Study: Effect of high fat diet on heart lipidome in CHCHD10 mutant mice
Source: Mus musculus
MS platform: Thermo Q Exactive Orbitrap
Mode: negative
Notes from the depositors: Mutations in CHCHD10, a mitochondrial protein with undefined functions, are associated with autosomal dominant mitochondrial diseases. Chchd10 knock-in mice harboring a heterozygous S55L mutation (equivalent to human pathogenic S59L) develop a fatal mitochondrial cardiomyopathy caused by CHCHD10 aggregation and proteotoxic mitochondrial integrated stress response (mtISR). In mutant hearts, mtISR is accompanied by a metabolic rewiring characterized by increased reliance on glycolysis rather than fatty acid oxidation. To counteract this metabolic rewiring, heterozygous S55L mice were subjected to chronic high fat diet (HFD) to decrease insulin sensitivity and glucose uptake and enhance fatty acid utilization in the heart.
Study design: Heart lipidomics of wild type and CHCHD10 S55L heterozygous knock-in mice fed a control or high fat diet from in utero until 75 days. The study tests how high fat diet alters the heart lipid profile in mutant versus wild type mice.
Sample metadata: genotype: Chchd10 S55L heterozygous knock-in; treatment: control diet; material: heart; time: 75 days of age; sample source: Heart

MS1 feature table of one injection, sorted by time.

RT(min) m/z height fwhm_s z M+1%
13.96 248.9217 5.6e4 21 - -
13.96 723.4611 5.4e4 12 1 25
13.96 872.4715 4.8e4 8 1 30
13.96 938.4234 4.5e4 11 1 90
13.98 826.5514 1.1e5 14 - -
13.98 914.4564 7.6e4 14 1 44
13.98 992.4685 7.6e4 12 1 50
13.98 941.4732 6.1e4 11 1 38
13.98 634.8817 5.2e4 19 - -
13.98 885.4998 4.4e4 9 1 57
14.00 869.4878 7.6e4 9 1 41
14.02 760.4926 2.5e5 13 1 48
14.02 918.4658 4.9e4 12 - -
14.04 748.5127 1.7e5 21 - -
14.04 896.4674 1.7e5 9 1 75
14.04 871.5501 8.4e4 9 1 45
14.04 964.4552 6.1e4 8 1 93
14.04 1153.7212 4.5e4 13 - -
14.04 864.4565 4.3e4 8 1 63
14.06 828.4800 4.1e5 12 1 79
14.06 891.4787 1.7e5 14 1 42
14.06 890.4486 6.0e4 8 - -
14.06 981.4382 4.6e4 14 1 79
14.06 958.4399 4.4e4 15 - -
14.08 913.4545 8.9e4 13 - -
14.10 643.4341 8.3e4 11 1 34
14.10 749.5165 7.5e4 19 1 35
14.12 813.5378 2.7e5 13 - -
14.12 735.5212 7.3e4 10 1 57
14.12 1146.5111 5.7e4 15 1 47
14.12 830.5261 5.6e4 8 - -
14.12 355.3212 4.8e4 15 - -
14.12 747.5091 4.7e4 7 - -
14.12 877.2154 4.4e4 8 - -
14.12 1069.5003 4.2e4 13 - -
14.14 798.5291 5.2e5 13 1 51
14.14 762.5398 1.5e5 13 1 50
14.14 1140.4930 7.2e4 10 1 68
14.14 614.4819 4.9e4 6 - -
14.14 1043.5007 4.5e4 8 1 105
14.16 1072.5041 1.9e5 15 1 52
14.16 1012.5436 1.5e5 16 - -
14.16 976.5278 9.8e4 19 - -
14.16 1095.5108 9.6e4 15 1 55
14.16 922.4838 9.5e4 19 - -
14.16 1020.4931 8.2e4 15 - -
14.16 950.5125 6.4e4 12 - -
14.16 918.5871 5.2e4 13 - -
14.16 1087.4791 5.1e4 9 1 100
14.16 685.5263 4.9e4 13 1 65
14.16 271.0540 4.6e4 6 - -
14.16 1130.4805 4.4e4 12 - -
14.18 959.5364 4.9e5 15 1 54
14.18 1004.5180 3.0e5 14 1 56
14.18 926.5317 2.5e5 7 1 49
14.18 854.4962 2.3e5 19 - -
14.18 1078.5232 1.9e5 15 1 66
14.18 867.5334 1.7e5 14 1 39
14.18 786.5065 1.1e5 15 - -
14.18 1000.5041 9.8e4 19 1 67
14.18 988.5393 9.5e4 15 1 95
14.18 1575.1112 7.6e4 7 1 79
14.18 294.1786 5.6e4 7 - -
14.18 1016.6424 5.1e4 10 - -
14.20 1089.4895 8.2e4 13 - -
14.20 1133.4740 5.3e4 8 - -
14.20 218.8934 4.4e4 9 - -
14.20 1063.4987 4.2e4 10 - -
14.22 814.5392 2.8e5 15 1 46
14.22 958.5213 2.5e5 14 - -
14.22 1026.5078 1.3e5 14 - -
14.22 994.5209 7.7e4 3 - -
14.22 218.7676 4.7e4 9 - -
14.24 1027.5245 2.1e5 15 1 49
14.24 1022.4905 1.7e5 13 1 64
14.24 855.4998 1.4e5 16 - -
14.24 949.5066 1.1e5 19 - -
14.24 1090.4797 1.1e5 13 1 57
14.24 945.5571 1.0e5 16 - -
14.24 749.5450 1.0e5 10 1 44
14.24 218.6424 9.2e4 13 - -
14.24 935.5210 7.0e4 13 - -
14.24 1002.5062 6.7e4 15 - -
14.24 880.5091 6.6e4 6 - -
14.24 271.0455 5.5e4 19 - -
14.24 948.4961 5.1e4 19 - -
14.24 341.0033 4.2e4 10 - -
14.25 932.5195 3.2e5 15 1 50
14.25 820.5147 1.7e5 13 1 43
14.25 875.6520 1.0e5 9 - -
14.25 975.5158 7.9e4 5 - -
14.25 1015.6391 7.8e4 14 - -
14.25 977.5281 7.0e4 5 - -
14.25 1157.4786 5.0e4 13 - -
14.25 1025.4910 4.3e4 10 - -
14.25 1068.4918 4.2e4 15 - -
14.27 851.5641 1.3e5 7 - -
14.27 1062.4923 1.0e5 21 - -
14.27 1080.5362 5.9e4 15 - -
14.27 207.1388 5.4e4 7 - -
